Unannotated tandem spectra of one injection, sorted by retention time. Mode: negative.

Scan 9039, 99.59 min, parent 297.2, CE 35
tall [>20%]: 182.9 / 253.2 / 279.2 | medium [5-20%]: 184.1 / 225.2 | short [<5%]: 170.1 / 198.1 / 237.4 / 261.8 / 280.6 / 297.3

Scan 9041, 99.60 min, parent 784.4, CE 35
tall [>20%]: 454.2 | medium [5-20%]: 439.1 / 748.5 | short [<5%]: 710.6 / 765.7 / 766.4

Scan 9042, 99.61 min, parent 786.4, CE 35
tall [>20%]: 456.2 | medium [5-20%]: 454.2 / 455.2 / 748.6 / 749.8 / 750.6 | short [<5%]: 244.1 / 441.1 / 768.5

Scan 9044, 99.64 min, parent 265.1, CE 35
tall [>20%]: 96.9 | medium [5-20%]: 247.1

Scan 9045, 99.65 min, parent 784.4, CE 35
tall [>20%]: 454.1 | medium [5-20%]: 748.4 / 749.0 / 766.8 | short [<5%]: 439.4 / 498.1 / 766.1

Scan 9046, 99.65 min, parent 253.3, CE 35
tall [>20%]: 225.3 / 237.2 | medium [5-20%]: 235.0 | short [<5%]: 96.9 / 157.2 / 174.3 / 181.1 / 209.0 / 210.3 / 211.3 / 223.4 / 235.9

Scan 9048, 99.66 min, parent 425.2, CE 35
tall [>20%]: 173.0 / 345.3 / 352.3 / 353.3 / 365.4 / 381.2 / 383.4 / 407.3 / 408.2 / 409.3 | medium [5-20%]: 215.1 / 282.0 / 291.2 / 307.3 / 323.4 / 347.3 / 351.4 / 356.4 / 357.3 / 363.5 / 391.6 / 405.3

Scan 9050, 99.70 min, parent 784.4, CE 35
tall [>20%]: 454.2 / 748.5 | short [<5%]: 439.1

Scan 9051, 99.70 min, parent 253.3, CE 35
tall [>20%]: 225.3 / 235.2 / 237.3 | medium [5-20%]: 183.2 / 191.1 / 209.2 | short [<5%]: 113.2 / 139.1 / 165.1 / 193.1 / 236.1

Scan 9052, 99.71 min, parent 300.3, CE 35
tall [>20%]: 225.3 / 253.3 / 254.3 / 255.3 / 263.3 / 281.3 / 282.3 | medium [5-20%]: 171.1 / 185.2 / 200.2 / 226.4 / 228.2 / 262.1 / 264.3 / 269.3 / 273.0 / 283.0 | short [<5%]: 143.1 / 172.3 / 227.2 / 265.0 / 285.2

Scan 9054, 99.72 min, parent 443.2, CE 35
tall [>20%]: 353.3 / 387.4 / 388.7 / 425.2 | medium [5-20%]: 184.9 / 225.0 / 241.2 / 297.3 / 326.9 / 335.3 / 341.2 / 357.4 / 371.5 / 375.1 / 389.5 / 397.1 / 398.3 / 399.6 / 400.4 / 415.4 / 427.1 / 438.2

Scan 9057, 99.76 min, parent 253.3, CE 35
tall [>20%]: 225.3 / 235.2 / 237.3 | medium [5-20%]: 209.1 / 238.1 | short [<5%]: 98.9 / 185.2 / 211.2 / 215.2 / 222.7

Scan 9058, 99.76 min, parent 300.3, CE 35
tall [>20%]: 253.3 / 254.3 / 256.3 / 263.4 / 264.3 / 281.3 / 282.4 | medium [5-20%]: 142.9 / 171.1 / 199.1 / 225.2 / 227.1 / 237.3 / 239.6 / 255.1 / 257.2 / 284.0 | short [<5%]: 129.8 / 200.1 / 211.1 / 226.3 / 279.3

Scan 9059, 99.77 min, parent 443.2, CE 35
tall [>20%]: 387.3 / 424.8 | medium [5-20%]: 151.1 / 193.2 / 253.2 / 277.2 / 337.3 / 353.2 / 388.4 / 389.5 / 397.1 / 399.0 / 407.2 / 425.5 / 426.9 | short [<5%]: 213.2 / 235.2 / 293.1 / 363.4 / 381.5 / 382.4 / 415.0

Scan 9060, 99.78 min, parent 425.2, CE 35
tall [>20%]: 362.6 / 381.2 / 405.5 / 407.4 / 408.3 / 409.2 | medium [5-20%]: 157.7 / 178.8 / 247.3 / 263.0 / 275.4 / 307.3 / 327.3 / 328.4 / 335.3 / 347.3 / 353.3 / 365.0 / 371.1 / 378.5 / 389.3 / 396.7

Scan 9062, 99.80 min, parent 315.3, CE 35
tall [>20%]: 253.2 / 297.3 | short [<5%]: 255.5 / 271.1 / 287.0

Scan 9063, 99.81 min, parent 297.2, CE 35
tall [>20%]: 183.0 / 253.3 / 279.3 | medium [5-20%]: 184.0 / 225.2 | short [<5%]: 198.2 / 233.3 / 237.3 / 297.3

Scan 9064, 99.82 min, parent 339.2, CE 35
tall [>20%]: 182.9 / 321.3 | medium [5-20%]: 170.0 / 183.9 / 197.2 / 271.2 / 275.3 / 295.2 / 311.5 / 323.3 / 339.4 | short [<5%]: 198.0 / 211.0 / 240.0 / 253.1 / 277.4 / 283.3

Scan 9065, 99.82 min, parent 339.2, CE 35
tall [>20%]: 183.0 / 321.2 | medium [5-20%]: 169.9 / 183.9 / 197.1 / 271.4 / 295.2 / 323.2 / 339.3 | short [<5%]: 154.9 / 198.0 / 225.1 / 239.0 / 275.4 / 277.3 / 281.2 / 285.0 / 311.5

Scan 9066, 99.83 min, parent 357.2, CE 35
tall [>20%]: 339.3 | medium [5-20%]: 341.3 | short [<5%]: 171.1 / 185.2 / 213.3 / 263.3 / 297.3 / 313.4 / 329.6

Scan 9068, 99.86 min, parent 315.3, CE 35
tall [>20%]: 253.4 / 297.3 | short [<5%]: 269.2 / 271.0

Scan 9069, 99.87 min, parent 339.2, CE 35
tall [>20%]: 182.9 / 321.3 | medium [5-20%]: 170.0 / 183.9 / 197.2 / 225.1 / 239.1 / 295.3 / 311.4 / 323.3 / 339.2 | short [<5%]: 198.1 / 240.9 / 244.6 / 245.3 / 259.4 / 271.2 / 275.3 / 322.1

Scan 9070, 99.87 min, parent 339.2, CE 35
tall [>20%]: 183.0 / 321.2 | medium [5-20%]: 169.9 / 184.0 / 323.1 / 339.3 | short [<5%]: 197.0 / 198.3 / 211.0 / 275.2 / 277.2 / 281.2 / 295.3 / 322.2

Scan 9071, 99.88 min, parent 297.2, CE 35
tall [>20%]: 183.1 / 253.2 / 279.2 | medium [5-20%]: 184.0 / 225.3 | short [<5%]: 170.0 / 197.1 / 198.1 / 233.2 / 237.2 / 261.9 / 297.2

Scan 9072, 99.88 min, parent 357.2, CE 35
tall [>20%]: 339.4 / 341.4 | medium [5-20%]: 263.2 / 299.2 / 313.1 | short [<5%]: 173.1 / 215.3 / 252.9 / 300.9 / 314.3 / 323.3 / 325.5 / 340.4

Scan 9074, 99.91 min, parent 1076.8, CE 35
tall [>20%]: 748.4 | short [<5%]: 746.6

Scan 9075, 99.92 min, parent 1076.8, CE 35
tall [>20%]: 748.5 / 749.5

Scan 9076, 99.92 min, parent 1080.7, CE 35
tall [>20%]: 748.5 / 749.5 / 750.6

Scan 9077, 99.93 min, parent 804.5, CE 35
tall [>20%]: 758.4 | short [<5%]: 474.2 / 712.7 / 740.4 / 742.4 / 776.3

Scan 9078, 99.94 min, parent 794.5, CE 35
tall [>20%]: 748.5 | short [<5%]: 464.3 / 495.5 / 776.4

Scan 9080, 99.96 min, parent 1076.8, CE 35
tall [>20%]: 748.5 | medium [5-20%]: 747.6 | short [<5%]: 746.5

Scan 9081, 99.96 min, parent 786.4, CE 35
tall [>20%]: 454.2 / 455.3 / 456.3 | medium [5-20%]: 740.4 / 748.5 / 750.7 | short [<5%]: 441.3 / 749.9 / 768.5

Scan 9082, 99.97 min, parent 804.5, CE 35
tall [>20%]: 758.4 | short [<5%]: 474.2 / 740.5 / 742.4 / 786.1

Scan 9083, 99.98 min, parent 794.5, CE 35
tall [>20%]: 748.5 | medium [5-20%]: 495.3 | short [<5%]: 464.3 / 776.3

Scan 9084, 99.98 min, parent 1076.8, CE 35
tall [>20%]: 748.5 / 749.5

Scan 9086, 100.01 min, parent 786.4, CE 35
tall [>20%]: 455.5 / 456.2 | medium [5-20%]: 454.3 / 748.6 / 749.5 / 750.4 | short [<5%]: 439.4 / 441.4 / 740.4

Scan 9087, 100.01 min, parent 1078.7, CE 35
tall [>20%]: 748.5 | short [<5%]: 1060.8

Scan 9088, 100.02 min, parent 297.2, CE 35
tall [>20%]: 183.0 / 253.3 / 279.3 | medium [5-20%]: 184.1 / 225.2 | short [<5%]: 169.9 / 233.3 / 237.2 / 297.3

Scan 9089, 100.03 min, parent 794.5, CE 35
tall [>20%]: 748.5 | short [<5%]: 425.4 / 464.3 / 494.3 / 541.5

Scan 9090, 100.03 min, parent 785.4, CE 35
tall [>20%]: 454.2 / 455.3 / 749.5 | medium [5-20%]: 440.4 / 748.6 | short [<5%]: 439.4 / 580.6 / 713.0 / 741.6 / 767.4

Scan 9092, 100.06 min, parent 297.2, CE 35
tall [>20%]: 183.0 / 253.3 / 279.2 | medium [5-20%]: 184.0 / 225.3 | short [<5%]: 198.0 / 237.3 / 297.3

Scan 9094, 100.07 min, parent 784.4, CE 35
tall [>20%]: 454.3 / 748.6 | short [<5%]: 453.1 / 766.1

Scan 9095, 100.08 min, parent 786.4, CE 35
tall [>20%]: 456.3 | medium [5-20%]: 454.3 / 455.3 / 748.7 / 749.7 / 750.6 | short [<5%]: 354.9 / 739.9 / 742.1 / 768.3

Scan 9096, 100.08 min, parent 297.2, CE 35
tall [>20%]: 183.0 / 253.3 / 279.2 | medium [5-20%]: 184.0 / 225.3 | short [<5%]: 237.3 / 297.3

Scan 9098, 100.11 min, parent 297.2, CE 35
tall [>20%]: 183.0 / 253.3 / 279.4 | medium [5-20%]: 184.0 / 225.2 | short [<5%]: 237.2 / 297.2

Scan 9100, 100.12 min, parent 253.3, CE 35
tall [>20%]: 225.2 / 235.1 / 237.3 | medium [5-20%]: 209.0 | short [<5%]: 127.2 / 191.2 / 194.9 / 211.1 / 216.9 / 231.4

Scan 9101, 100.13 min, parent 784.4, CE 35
tall [>20%]: 454.2 / 748.7 | medium [5-20%]: 439.2

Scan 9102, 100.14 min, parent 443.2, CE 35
tall [>20%]: 353.4 / 387.3 / 388.5 / 389.3 / 425.3 | medium [5-20%]: 201.2 / 277.4 / 285.3 / 335.5 / 337.4 / 339.2 / 355.6 / 383.6 / 396.5 / 399.1 / 400.5 / 407.5 / 415.5 / 424.2 | short [<5%]: 241.3 / 354.8 / 397.5

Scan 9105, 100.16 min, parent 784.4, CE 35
tall [>20%]: 454.3 | medium [5-20%]: 748.4 | short [<5%]: 439.3

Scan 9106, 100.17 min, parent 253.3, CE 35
tall [>20%]: 209.1 / 225.3 / 235.1 / 237.2 | short [<5%]: 83.0 / 112.9 / 173.4 / 180.9 / 191.0 / 197.2 / 210.4 / 223.2 / 238.1 / 253.5

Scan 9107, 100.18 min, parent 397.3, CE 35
tall [>20%]: 325.4 / 343.4 / 351.5 / 353.4 / 379.2 | medium [5-20%]: 273.4 / 293.5 / 312.2 / 335.4 / 339.4 / 345.2 / 352.8 / 354.2 / 361.4 / 369.6 / 380.1 / 381.7 | short [<5%]: 268.8 / 311.2 / 317.5 / 322.8 / 355.3

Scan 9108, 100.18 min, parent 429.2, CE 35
tall [>20%]: 339.2 / 341.3 / 343.3 / 357.3 / 385.3 / 393.2 / 411.3 | medium [5-20%]: 176.0 / 255.2 / 263.2 / 281.3 / 325.2 / 327.2 / 345.2 / 355.6 / 387.3 / 391.1 / 396.6 / 401.2 / 410.3 / 412.4 / 413.1

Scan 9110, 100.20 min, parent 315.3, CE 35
tall [>20%]: 253.2 / 297.3

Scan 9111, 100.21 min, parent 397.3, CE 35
tall [>20%]: 325.4 / 339.5 / 343.4 / 351.5 / 353.1 / 379.4 | medium [5-20%]: 335.4 / 377.3 / 380.2 | short [<5%]: 181.2 / 199.1 / 251.4 / 337.2 / 353.8 / 361.0 / 378.7

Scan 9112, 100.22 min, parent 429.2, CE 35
tall [>20%]: 339.4 / 341.3 / 411.3 | medium [5-20%]: 263.4 / 281.3 / 321.1 / 323.4 / 325.4 / 357.3 / 383.3 / 384.4 / 387.5 / 410.2 / 413.3 | short [<5%]: 143.9 / 144.8 / 158.9 / 162.0 / 243.0 / 370.5 / 400.9 / 409.2

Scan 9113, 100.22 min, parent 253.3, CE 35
tall [>20%]: 225.2 / 235.3 / 237.2 | medium [5-20%]: 197.0 / 209.1 / 211.3 / 223.2 / 237.8 | short [<5%]: 99.1 / 169.2 / 183.1 / 193.1 / 195.2 / 210.2 / 217.0 / 233.1

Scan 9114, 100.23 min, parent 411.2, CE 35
tall [>20%]: 281.3 / 339.4 / 357.3 / 367.3 / 390.5 / 392.4 / 393.4 | medium [5-20%]: 255.2 / 321.3 / 341.5 / 349.3 / 353.1 / 365.0 / 366.5 / 375.2 / 383.1 / 391.6 | short [<5%]: 213.0 / 262.9 / 335.4 / 368.5 / 396.3

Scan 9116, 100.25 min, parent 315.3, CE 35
tall [>20%]: 253.3 / 297.2 | short [<5%]: 271.3 / 299.4

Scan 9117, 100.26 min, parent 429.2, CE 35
tall [>20%]: 325.3 / 339.3 / 341.5 / 357.5 / 411.2 | medium [5-20%]: 161.9 / 171.2 / 176.1 / 263.3 / 299.2 / 323.5 / 343.3 / 355.5 / 361.3 / 367.3 / 371.2 / 383.1 / 385.0 / 391.2 / 393.1 / 413.1 / 414.5

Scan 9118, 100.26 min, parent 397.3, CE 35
tall [>20%]: 325.3 / 339.4 / 343.4 / 351.5 / 353.3 / 379.3 | medium [5-20%]: 311.6 / 312.3 / 313.2 / 329.2 / 336.7 / 352.5 / 355.4 / 377.2 / 380.1 | short [<5%]: 299.3 / 317.7 / 333.5 / 337.4 / 361.6 / 367.6 / 378.7

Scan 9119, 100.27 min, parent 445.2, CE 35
tall [>20%]: 237.4 / 285.1 / 333.6 / 337.3 / 353.4 / 355.4 / 357.5 / 381.2 / 387.6 / 388.4 / 389.6 / 391.3 / 399.4 / 400.2 / 401.5 / 407.1 / 409.1 / 417.5 / 426.3 / 427.1 | medium [5-20%]: 241.1 / 268.1

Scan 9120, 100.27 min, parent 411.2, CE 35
tall [>20%]: 281.4 / 339.2 / 357.3 / 392.3 / 393.3 | medium [5-20%]: 255.4 / 326.3 / 327.3 / 347.6 / 353.3 / 367.4 / 390.4 / 395.5 | short [<5%]: 217.0 / 277.4 / 321.3 / 323.0 / 337.5 / 348.4 / 349.4 / 373.2 / 396.2

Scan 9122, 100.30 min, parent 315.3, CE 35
tall [>20%]: 253.3 / 297.2

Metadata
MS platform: LTQ-FT (Thermo Fisher Scientific)
This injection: blank or medium control
Study: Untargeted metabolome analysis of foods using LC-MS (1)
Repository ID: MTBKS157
